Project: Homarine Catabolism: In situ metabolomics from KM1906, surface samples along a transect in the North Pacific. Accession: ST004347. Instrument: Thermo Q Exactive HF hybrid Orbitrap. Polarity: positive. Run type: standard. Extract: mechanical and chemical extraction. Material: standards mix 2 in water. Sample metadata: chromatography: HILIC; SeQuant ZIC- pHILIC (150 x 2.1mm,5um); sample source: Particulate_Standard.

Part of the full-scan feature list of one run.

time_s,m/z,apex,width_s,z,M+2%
4,231.116,1.2e7,4,1,4
4,60.045,3.1e6,3,1,-
4,61.040,2.2e6,4,-,-
4,223.097,1.6e5,9,-,-
5,113.108,1.4e8,3,-,-
5,88.076,3.0e7,3,-,-
5,132.102,1.9e7,3,-,-
5,116.107,1.1e7,3,-,-
5,114.092,9.1e6,3,-,-
5,130.086,7.6e6,3,-,-
5,70.066,6.3e6,3,-,-
5,85.077,3.0e6,3,-,-
5,100.113,2.8e6,3,-,-
5,97.077,2.4e6,3,-,-
5,86.061,2.2e6,4,-,-
5,100.051,1.2e6,3,-,-
5,80.050,9.6e5,6,-,-
5,118.087,9.1e5,194,1,-
5,100.076,6.1e5,48,-,-
5,84.081,3.7e5,4,-,-
5,90.092,3.5e5,4,-,-
5,260.151,3.4e5,3,-,-
6,111.092,7.5e7,3,-,-
6,139.123,3.9e7,3,-,-
6,74.097,3.8e7,6,1,-
6,72.081,3.3e7,4,1,-
6,159.149,2.5e6,3,-,-
6,87.092,2.2e6,8,-,-
6,131.118,1.4e6,6,1,-
6,94.066,1.2e6,4,-,-
6,167.154,8.2e5,3,-,-
6,99.092,4.7e5,3,-,-
7,89.108,4.8e5,19,-,-
7,128.954,3.7e5,5,-,-
9,383.400,3.5e5,12,1,-
9,324.077,3.2e5,10,-,-
10,339.264,5.7e5,85,1,-
10,520.356,3.5e5,18,1,6
10,309.041,2.7e5,40,-,-
11,284.197,5.4e5,93,1,-
14,341.104,5.3e5,92,-,-
15,296.046,3.8e6,93,1,-
15,194.085,4.9e5,77,-,-
16,269.035,4.0e5,92,-,-
17,146.980,1.9e5,15,-,-
18,75.100,2.4e5,55,-,-
26,130.159,1.8e5,43,-,-
32,112.076,3.6e5,13,-,-
39,125.071,2.4e5,118,-,-
46,112.076,2.8e5,32,-,-
59,112.062,1.7e5,18,-,-
88,547.250,4.9e5,8,1,7
88,505.239,1.7e5,7,1,-
88,540.375,1.7e5,7,1,-
89,592.308,3.1e5,10,1,11
91,396.259,2.9e5,9,1,-
92,380.265,3.6e5,9,1,-
92,335.207,2.3e5,8,1,-
93,352.233,2.5e6,9,1,3
93,418.192,6.7e5,13,-,-
94,463.250,6.6e5,14,1,6
94,387.181,3.5e5,13,-,-
95,404.207,4.2e5,13,1,-
95,408.223,3.0e5,8,1,-
95,376.181,2.7e5,16,-,-
95,404.176,1.7e5,16,1,-
96,432.238,4.3e5,13,1,-
96,159.102,4.1e5,7,1,-
96,444.171,3.9e5,14,1,-
96,489.229,3.1e5,14,1,-
96,205.144,2.7e5,7,-,-
96,419.195,2.1e5,13,1,-
96,388.182,1.8e5,16,1,-
97,234.134,1.0e6,12,1,-
97,308.207,6.7e5,7,1,-
97,217.107,5.0e5,13,1,-
97,248.113,4.7e5,7,1,-
97,364.196,2.5e5,8,-,-
97,276.144,2.0e5,8,-,-
98,262.165,5.2e5,13,1,-
98,234.097,3.3e5,7,-,-
98,220.118,7.3e5,11,1,-
98,259.123,6.3e5,20,-,-
98,248.149,2.7e5,16,1,-
98,268.212,2.6e5,9,-,-
98,91.055,1.8e5,24,-,-
100,260.149,1.9e6,7,1,-
100,221.185,7.0e5,9,1,-
100,251.185,3.8e5,8,1,-
101,334.192,4.3e6,11,1,-
101,289.134,4.1e6,11,1,2
101,207.159,2.7e6,7,1,-
101,294.191,1.5e6,6,1,-
101,224.186,1.4e6,7,1,-
101,87.045,1.3e6,16,-,-
101,225.196,6.5e5,12,1,-
101,130.086,6.4e5,16,1,-
101,145.086,5.0e5,13,1,-
101,133.086,4.9e5,11,1,-
101,218.102,3.5e5,7,-,-
101,264.181,2.7e5,12,1,-
101,217.160,2.2e5,9,-,-
101,151.097,2.2e5,8,-,-
101,252.217,2.1e5,7,-,-
101,347.187,1.8e5,9,1,-
102,278.160,3.1e6,7,1,2
102,130.065,2.9e6,14,1,-
102,115.076,2.1e6,13,1,-
102,306.160,8.3e5,11,1,-
102,350.181,2.8e5,8,1,-
102,190.086,2.6e5,8,-,-
102,434.187,1.7e5,18,-,-
103,204.087,4.5e6,6,1,-
103,232.118,1.2e6,7,1,-
103,250.129,9.6e5,7,1,-
103,233.102,8.2e5,7,1,-
103,163.133,5.0e5,18,1,-
103,255.084,2.9e5,6,-,-
103,147.065,2.2e5,6,-,-
103,129.055,1.8e5,13,-,-
104,84.045,3.0e5,16,-,-
105,85.029,7.6e5,13,-,-
105,173.081,1.9e5,20,-,-
105,219.123,1.6e5,7,-,-
106,275.118,2.5e6,13,1,-
106,320.171,1.4e6,12,1,-
106,294.155,1.4e6,6,1,-
106,292.139,8.6e5,11,1,-
106,116.071,3.6e5,19,-,-
106,364.166,2.4e5,13,1,-
107,322.186,4.9e6,6,1,2
107,277.128,7.2e5,6,1,-
107,299.110,3.7e5,6,1,-
108,206.081,9.9e5,8,1,-
108,248.095,3.5e5,6,1,-
108,131.118,3.0e5,12,-,-
108,203.092,2.9e5,17,-,-
108,311.103,2.6e5,7,1,-
108,158.060,2.4e5,12,-,-
108,301.097,1.7e5,21,-,-
108,251.139,1.6e5,8,-,-
109,291.113,5.1e6,13,-,-
109,223.125,2.0e6,11,1,-
109,246.134,1.6e6,7,1,-
109,280.176,9.7e5,7,1,-
109,336.171,3.7e5,12,-,-
109,306.118,3.5e5,7,-,-
109,244.191,2.4e5,41,-,-
109,117.055,2.4e5,10,-,-
109,188.092,2.3e5,6,-,-
109,102.092,2.2e5,291,-,-
109,217.078,7.0e5,8,1,-
109,290.160,4.9e5,9,1,-
109,263.118,3.8e5,13,1,-
109,226.180,2.9e5,104,1,-
110,136.157,2.2e5,4,-,-
111,101.060,1.7e6,9,1,-
111,292.116,1.0e6,13,1,-
111,303.113,3.3e5,16,1,-
111,156.138,1.7e5,487,-,-
112,137.164,1.2e7,6,1,-
112,133.139,3.3e6,6,1,2
112,264.144,1.8e6,6,1,-
112,138.167,8.4e5,6,1,-
112,236.113,8.3e5,5,1,-
112,134.145,7.0e5,6,1,-
112,219.086,6.5e5,5,1,-
112,366.182,3.5e5,13,1,-
112,132.132,3.0e5,6,-,-
112,241.068,2.5e5,5,-,-
114,115.039,2.4e5,6,-,-
115,131.071,3.6e5,4,-,-
116,278.160,1.6e6,6,1,3
116,176.128,2.2e5,6,-,-
116,204.066,2.1e5,8,-,-
117,148.097,2.6e5,5,-,-
119,334.150,8.6e5,7,1,-
119,176.071,7.8e5,8,1,-
119,146.060,4.4e6,7,1,-
119,234.079,3.7e5,7,1,-
121,223.200,8.4e5,7,1,-
122,319.108,5.1e5,25,-,-
123,100.076,2.8e5,16,-,-
123,333.123,2.2e5,8,1,-
124,74.061,2.8e5,6,-,-
126,276.144,3.0e6,6,1,1
126,248.113,2.4e6,6,1,-
126,231.086,8.7e5,6,1,-
126,113.060,3.7e5,6,1,-
127,144.982,6.9e5,119,-,-
127,318.155,4.0e5,7,1,-
127,70.066,2.7e5,47,-,-
127,290.124,2.0e5,7,1,-
128,195.123,2.1e5,6,-,-
130,347.103,4.6e5,9,1,-
130,131.071,1.7e5,5,-,-
131,264.144,4.9e6,5,1,1
131,134.081,1.0e6,5,1,2
131,117.055,6.2e5,5,1,-
131,236.113,2.7e5,5,-,-
131,120.066,2.3e5,6,-,-
131,162.113,1.8e5,5,-,-
131,101.024,3.2e5,5,-,-
131,181.026,2.9e5,5,-,-
131,241.068,2.4e5,5,-,-
132,129.055,3.7e5,5,-,-
132,312.113,2.2e5,7,1,-
133,221.185,1.6e6,4,-,-
133,239.139,9.2e5,5,1,-
133,202.180,6.5e5,6,1,-
133,217.160,5.1e5,4,-,-
133,175.179,2.9e5,4,-,-
133,329.092,2.2e5,6,1,-
133,284.253,1.9e5,4,-,-
133,289.097,1.7e5,11,-,-
133,188.092,1.7e5,9,-,-
134,206.103,1.1e7,4,1,1
134,87.045,9.3e6,4,1,-
134,234.134,7.3e6,4,1,-
134,189.076,3.7e6,4,1,-
134,191.091,3.3e6,4,1,-
134,213.073,2.7e6,4,-,-
134,85.029,1.6e6,9,-,-
134,103.039,1.5e6,4,-,-
134,211.058,1.3e6,7,1,-
134,208.118,1.2e6,4,-,-
134,92.037,1.0e6,129,-,-
134,234.097,1.0e6,4,-,-
134,105.055,9.8e5,4,-,-
134,236.149,9.4e5,4,1,-
134,171.065,9.1e5,4,-,-
134,262.129,7.9e5,4,-,-
134,128.071,5.6e5,4,-,-
134,288.108,5.4e5,4,1,-
134,115.076,5.2e5,4,-,-
134,173.081,4.9e5,4,-,-
134,316.139,4.4e5,4,1,-
134,336.129,3.2e5,4,1,-
134,151.097,2.9e5,4,-,-
134,69.034,2.7e5,4,-,-
134,290.160,2.6e5,6,-,-
134,165.114,2.5e5,15,-,-
134,174.113,2.4e5,4,-,-
134,318.118,2.3e5,4,-,-
134,133.086,1.8e5,4,-,-
135,220.082,1.0e7,4,1,-
135,248.113,4.9e6,4,1,-
135,247.167,3.2e6,5,1,-
135,124.087,2.4e6,6,1,-
135,305.128,6.5e5,5,1,-
135,225.037,5.2e5,4,-,-
135,188.071,3.6e5,5,-,-
135,269.987,3.6e5,4,-,-
135,100.076,3.4e5,23,-,-
135,239.125,3.3e5,4,-,-
135,102.055,3.0e5,5,-,-
135,271.985,2.8e5,4,-,-
135,80.050,1.7e5,15,-,-
136,206.139,7.6e7,8,1,1
136,228.121,2.4e6,7,1,-
136,188.128,1.3e6,9,1,-
136,170.118,6.9e5,8,-,-
136,190.050,4.1e5,5,-,-
136,310.112,3.6e5,9,-,-
136,350.186,3.3e5,5,1,-
137,164.093,4.9e5,14,-,-
137,355.170,1.9e5,23,-,-
139,87.092,4.1e5,40,-,-
139,131.118,2.9e5,110,-,-
140,301.096,3.0e5,26,-,-
140,225.207,2.0e5,35,-,-
140,137.065,1.8e5,22,-,-
140,125.071,5.1e5,14,-,-
142,298.097,5.3e7,28,1,4
142,86.061,2.4e5,102,-,-
142,136.062,3.0e6,28,-,-
142,353.936,2.3e5,87,-,-
142,151.062,1.7e5,15,-,-
146,144.982,1.5e6,76,-,-
146,146.980,6.8e5,40,-,-
146,509.185,2.5e5,26,-,-
148,168.991,1.8e5,28,-,-
150,88.076,9.6e5,72,-,-
153,111.092,5.9e5,15,-,-
154,593.136,3.6e5,31,-,-
154,548.078,2.7e5,26,-,-
159,123.056,1.1e7,17,1,-
159,100.076,2.4e5,6,-,-
163,122.027,1.7e5,27,-,-
168,114.092,5.6e5,38,-,-
168,115.123,3.0e5,101,-,-
183,139.988,2.0e5,322,-,-
184,339.345,2.6e5,455,-,-
184,380.192,1.7e5,35,-,-
185,339.264,3.6e5,274,1,-
185,87.092,3.0e5,23,-,-
185,178.986,1.7e5,337,-,-
187,80.050,1.6e5,59,-,-
190,125.043,2.1e6,20,-,-
190,111.092,6.7e5,32,-,-
194,114.092,6.4e5,39,-,-
194,87.092,3.0e5,5,-,-
194,100.076,2.5e5,73,-,-
197,150.077,1.1e8,26,1,-
198,151.075,1.9e6,24,1,-
198,207.124,6.5e5,514,-,-
198,139.123,4.0e5,214,-,-
198,86.061,2.2e5,118,-,-
200,445.116,2.1e5,21,-,-
200,458.111,1.8e5,22,-,-
200,83.061,1.2e6,333,-,-
200,124.087,9.0e5,52,-,-
200,93.070,3.2e5,27,-,-
200,400.058,2.9e5,23,-,-
201,87.092,3.2e5,170,-,-
201,119.069,2.1e5,34,-,-
204,193.002,2.3e5,319,-,-
204,126.044,1.7e5,41,-,-
205,125.037,1.6e5,41,-,-
206,122.068,7.8e5,32,-,-
208,165.114,2.8e5,28,-,-
208,184.170,2.8e5,451,-,-
209,166.123,5.7e7,31,1,1
209,124.040,3.6e7,42,1,-
209,121.065,9.8e6,29,-,-
209,254.115,3.4e5,35,-,-
210,103.055,8.5e5,30,1,-
210,91.055,6.7e5,33,-,-
210,547.148,3.2e5,39,-,-
210,167.120,2.4e5,31,-,-
211,75.100,1.6e5,175,-,-
212,165.066,2.4e5,40,-,-
213,62.061,3.2e5,108,-,-
214,150.113,9.7e5,29,-,-
214,137.059,2.3e5,33,-,-
216,253.106,6.4e5,35,-,-
216,502.090,2.8e5,38,-,-
217,252.109,4.4e7,36,1,-
217,136.062,1.2e7,35,1,-
221,383.400,1.7e5,284,-,-
222,96.081,4.7e5,65,-,-
222,207.018,2.8e5,331,-,-
224,60.045,3.1e5,216,-,-
228,269.035,3.8e5,122,-,-
229,265.004,2.0e5,369,-,-
232,154.053,8.8e5,10,1,6
232,199.111,1.7e5,11,-,-
233,114.092,5.6e5,200,-,-
233,356.188,5.2e5,14,1,10
233,201.127,2.1e5,14,-,-
233,118.123,1.8e5,33,-,-
234,62.061,2.5e5,16,-,-
237,296.046,2.8e6,271,-,-
237,284.197,3.8e5,178,1,-
238,341.104,4.0e5,193,-,-
239,88.076,7.7e5,195,-,-
240,243.080,2.8e5,45,1,-
240,520.356,1.7e5,31,-,-
250,176.092,1.6e5,20,1,-
256,137.046,8.9e5,28,-,-
261,92.037,1.1e6,329,-,-
262,62.061,3.3e5,70,-,-
262,126.022,2.4e5,30,-,-
263,168.033,1.9e5,29,-,-
263,190.014,1.8e5,36,-,-
267,115.123,2.6e5,15,-,-
269,211.996,1.8e5,39,-,-
275,96.045,5.8e5,64,-,-
275,479.192,2.8e5,28,-,-
275,268.104,4.2e7,36,1,1
275,124.040,3.3e6,61,-,-
275,563.143,3.0e5,38,-,-
276,269.101,4.6e5,38,-,-
276,137.065,2.6e5,35,-,-
276,518.085,2.1e5,37,1,-
280,119.061,5.5e5,63,-,-
281,136.062,4.6e6,39,-,-
284,115.123,2.6e5,38,-,-
285,72.081,4.8e5,371,-,-
285,112.062,4.0e5,10,-,-
285,70.066,2.8e5,281,-,-
285,259.148,2.1e5,27,-,-
285,324.077,1.7e5,39,-,-
286,100.076,3.1e5,52,-,-
286,95.061,2.0e5,18,-,-
287,338.342,1.1e6,837,-,-
287,116.107,3.3e5,69,-,-
289,96.081,4.3e5,121,-,-
294,102.055,3.3e5,10,-,-
298,100.076,2.5e5,17,-,-
303,116.107,2.7e5,70,1,-
309,130.086,2.3e5,15,-,-
312,130.086,6.0e5,14,-,-
312,98.072,3.0e5,4,-,-
312,112.087,1.7e5,4,-,-
316,314.092,2.4e6,38,-,-
316,136.994,5.3e5,34,-,-
316,100.076,1.9e5,5,-,-
320,108.045,3.1e5,11,1,-
320,315.096,2.9e5,36,1,-
